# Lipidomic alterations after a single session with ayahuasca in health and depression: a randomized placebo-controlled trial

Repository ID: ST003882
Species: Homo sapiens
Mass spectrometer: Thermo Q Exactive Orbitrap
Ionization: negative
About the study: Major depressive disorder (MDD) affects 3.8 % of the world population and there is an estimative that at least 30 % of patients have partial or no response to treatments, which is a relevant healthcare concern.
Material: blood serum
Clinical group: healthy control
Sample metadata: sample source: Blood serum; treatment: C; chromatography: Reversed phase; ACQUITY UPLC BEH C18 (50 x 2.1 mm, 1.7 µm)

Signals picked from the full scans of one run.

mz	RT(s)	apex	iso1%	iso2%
494.8279	35	1.4e5	-	-
356.9769	35	1.4e5	-	-
332.8838	35	1.0e5	-	-
357.9747	36	8.8e4	-	-
385.9705	37	2.0e5	-	-
339.2902	37	7.5e4	-	-
307.9932	37	3.9e5	-	-
546.2591	37	2.5e5	34	-
125.9001	37	1.9e5	-	-
512.8384	37	1.6e5	-	-
130.9922	39	3.1e5	-	-
470.2795	39	1.6e5	-	-
376.8916	39	1.0e5	-	-
172.9516	39	9.6e4	-	-
534.8201	39	9.5e4	-	-
187.1340	39	8.0e4	-	-
617.7368	40	2.1e5	63	-
141.0107	40	1.7e5	-	-
452.0721	40	1.0e5	-	-
203.0233	40	9.1e4	-	-
225.7959	40	8.9e4	-	-
444.2622	40	7.6e4	-	-
316.9253	40	1.2e5	-	-
314.8733	40	9.8e4	-	-
238.0774	40	9.7e4	-	-
100.9336	40	7.5e4	-	-
254.9066	40	7.4e4	-	-
224.0619	41	1.8e5	-	-
239.0958	41	9.9e4	-	-
256.9580	41	9.9e4	-	-
314.9821	41	7.7e4	-	-
148.9700	42	1.9e5	-	-
143.9914	42	1.0e5	-	-
171.0200	42	8.5e4	-	-
396.8762	42	8.3e4	-	-
418.9129	42	7.9e4	-	-
414.8869	43	2.6e5	25	-
336.9095	43	1.4e5	-	-
654.8082	43	1.0e5	-	-
147.9629	43	9.9e4	-	-
